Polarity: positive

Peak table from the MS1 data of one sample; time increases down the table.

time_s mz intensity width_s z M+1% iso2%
303 805.075 5.1e1 3 - - -
303 576.996 4.5e1 4 - - -
303 595.171 4.2e1 8 - - -
303 804.063 4.1e1 3 - - -
303 663.006 3.7e1 3 - - -
303 471.093 6.7e1 3 - - -
303 517.062 6.0e1 4 - - -
303 922.145 5.6e1 3 - - -
303 129.054 4.3e1 4 - - -
303 658.013 4.1e1 4 - - -
304 474.042 1.6e2 3 - - -
304 515.070 1.0e2 3 - - -
304 476.035 8.3e1 2 - - -
304 317.061 8.0e1 3 - - -
304 176.113 7.8e1 4 - - -
304 474.175 4.2e1 4 - - -
305 114.957 3.9e1 14 - - -
306 350.119 8.8e1 4 - - -
306 154.967 7.6e1 24 - - -
306 423.209 4.6e1 3 - - -
306 801.227 4.6e1 3 - - -
308 186.980 7.9e1 8 - - -
308 297.087 3.5e1 8 - - -
309 186.951 3.8e1 6 - - -
309 651.271 6.2e1 4 - - -
310 140.994 8.8e1 9 - - -
311 539.234 5.9e1 4 - - -
311 292.010 5.2e1 4 - - -
311 472.157 3.5e1 4 - - -
312 449.117 3.4e1 4 - - -
312 149.934 6.5e1 63 - - -
313 119.960 3.5e1 23 - - -
314 747.332 1.1e2 2 1 46 -
315 487.126 1.1e2 4 1 50 -
315 339.068 5.8e1 4 - - -
315 496.136 5.6e1 4 - - -
315 335.064 4.0e1 8 - - -
315 186.982 6.9e1 5 - - -
315 116.963 3.5e1 9 - - -
316 799.300 6.0e1 3 - - -
316 783.318 4.6e1 3 - - -
317 427.052 7.8e1 3 - - -
317 537.115 5.8e1 4 - - -
317 388.158 5.4e1 2 - - -
317 130.064 3.5e1 5 - - -
318 839.337 7.3e1 3 1 43 -
318 178.991 5.1e1 21 - - -
319 149.932 5.9e1 8 - - -
319 142.992 4.4e1 5 - - -
320 137.966 7.8e1 136 - - -
320 178.993 5.2e1 2 - - -
320 130.969 4.1e1 25 - - -
321 154.968 7.6e1 33 - - -
321 502.173 5.4e1 3 - - -
322 465.104 6.3e1 3 - - -
323 159.066 3.9e1 3 - - -
323 177.053 4.3e1 4 - - -
324 186.984 6.6e1 4 - - -
325 100.960 4.0e1 28 - - -
327 140.953 9.7e1 41 - - -
327 186.955 4.5e1 5 - - -
327 182.964 6.2e1 64 - - -
327 225.145 4.4e1 5 - - -
328 207.143 7.2e1 6 - - -
328 114.960 5.0e1 23 - - -
328 142.992 4.7e1 8 - - -
330 141.960 8.1e1 44 - - -
330 125.966 6.0e1 54 - - -
331 307.093 1.5e2 3 1 25 -
331 460.982 9.3e1 3 - - -
331 381.026 8.9e1 3 - - -
331 462.980 5.1e1 3 - - -
331 720.283 8.1e1 4 - - -
331 146.064 6.6e1 5 - - -
331 193.050 5.6e1 4 - - -
331 389.605 4.6e1 4 2 56 -
331 383.019 4.2e1 3 - - -
332 457.205 1.0e2 3 - - -
332 389.599 4.8e1 3 2 53 -
332 207.147 3.5e1 3 - - -
332 692.283 5.4e1 4 1 49 -
332 178.992 5.3e1 18 - - -
332 317.065 4.8e1 4 - - -
333 177.056 4.8e1 20 - - -
333 149.934 6.2e1 12 - - -
334 633.258 3.7e1 4 - - -
337 147.936 7.9e1 33 - - -
338 601.269 8.8e1 3 1 41 -
339 140.955 1.1e2 5 - - -
339 224.108 7.7e1 3 - - -
339 229.140 6.4e1 4 - - -
339 142.987 4.8e1 3 - - -
339 207.161 8.2e1 2 - - -
339 114.963 5.4e1 6 - - -
340 777.341 5.9e1 4 1 46 -
341 649.289 1.0e2 3 - - -
341 697.274 6.0e1 5 - - -
341 526.217 4.4e1 3 - - -
341 633.257 4.1e1 3 1 47 -
341 140.995 8.5e1 12 - - -
341 621.290 4.7e1 4 - - -
341 209.156 3.5e1 6 - - -
341 513.132 3.5e1 4 - - -
342 369.117 1.5e2 4 1 20 -
342 457.210 8.8e1 3 - - -
342 207.066 5.2e1 4 - - -
343 809.332 1.0e2 3 - - -
343 149.025 4.2e1 23 - - -
344 140.953 9.6e1 38 - - -
344 297.086 3.6e1 9 - - -
344 119.960 3.7e1 33 - - -
346 186.981 7.2e1 3 - - -
346 147.934 7.2e1 11 - - -
347 191.144 6.1e1 3 - - -
347 513.129 5.0e1 2 - - -
347 171.151 5.7e1 5 - - -
347 142.991 4.4e1 10 - - -
348 171.147 6.9e1 5 - - -
348 128.953 4.7e1 26 - - -
348 396.615 3.9e1 5 - - -
349 128.054 7.0e1 4 - - -
350 241.200 9.2e1 4 2 21 -
350 515.147 7.4e1 4 - - -
350 186.973 1.0e2 7 - - -
350 459.225 9.1e1 4 - - -
351 211.172 4.4e1 3 - - -
351 100.958 3.9e1 7 - - -
351 679.267 4.5e1 3 - - -
351 297.082 4.0e1 6 - - -
352 772.268 5.1e1 6 - - -
352 838.241 1.2e2 4 1 47 65
352 792.235 9.5e1 4 1 67 -
352 393.113 5.5e1 2 - - -
353 368.653 1.6e2 4 2 42 -
353 763.260 1.4e2 4 2 81 -
353 1527.545 1.2e2 3 1 74 -
353 1493.603 1.2e2 3 1 81 50
353 398.610 1.2e2 4 2 38 -
353 828.211 1.2e2 4 1 57 68
353 767.284 8.9e1 4 - - -
353 770.287 8.8e1 4 - - -
353 756.297 8.5e1 5 1 68 -
353 762.765 7.7e1 4 - - -
353 194.054 7.5e1 4 - - -
353 862.194 7.5e1 3 1 71 100
353 722.296 7.3e1 3 1 50 -
353 826.217 7.2e1 5 1 62 -
353 720.276 6.7e1 6 - - -
353 1132.921 6.1e1 2 - - -
353 702.263 6.0e1 3 1 68 -
353 1525.535 5.7e1 4 1 94 -
353 761.275 4.5e1 4 - - -
353 877.210 4.1e1 4 - - -
353 395.608 1.4e2 4 2 64 -
353 749.268 7.9e1 4 - - -
353 831.225 7.8e1 4 - - -
353 395.108 7.6e1 5 - - -
353 789.239 5.5e1 4 - - -
353 790.247 4.7e1 5 - - -
353 647.276 4.2e1 5 - - -
353 791.225 4.2e1 3 - - -
353 762.252 3.6e1 4 - - -
354 732.278 9.7e1 5 - - -
354 709.310 5.6e1 4 - - -
354 704.285 1.1e2 5 - - -
354 514.258 1.1e2 3 1 31 -
354 382.605 3.5e1 3 - - -
355 676.291 9.9e1 4 1 50 -
355 573.277 5.4e1 4 - - -
355 382.103 3.5e1 3 - - -
356 186.950 3.5e1 5 - - -
358 114.958 4.2e1 9 - - -
358 676.276 4.1e1 3 - - -
358 130.967 3.5e1 11 - - -
358 586.087 6.6e1 2 - - -
359 545.062 1.1e2 4 - - -
359 186.976 8.2e1 3 - - -
359 459.132 7.1e1 4 1 32 -
359 489.142 4.0e1 4 - - -
359 130.970 3.8e1 20 - - -
359 297.085 3.5e1 4 - - -
359 178.992 6.1e1 70 - - -
361 100.962 3.5e1 6 - - -
365 543.211 1.2e2 4 - - -
365 140.997 7.8e1 10 - - -
366 114.959 4.7e1 18 - - -
368 119.959 3.6e1 8 - - -
369 116.963 3.8e1 5 - - -
369 141.960 6.7e1 3 - - -
371 100.959 4.6e1 9 - - -
372 154.968 7.9e1 223 - - -
374 545.240 7.4e1 4 - - -
374 403.622 4.6e1 4 - - -
374 558.281 4.0e1 4 - - -
374 207.069 3.8e1 7 - - -
375 128.951 3.9e1 8 - - -
376 720.320 1.7e2 4 1 47 15
376 543.209 1.4e2 3 - - -
376 599.136 7.3e1 2 1 37 -
376 149.932 5.9e1 6 - - -
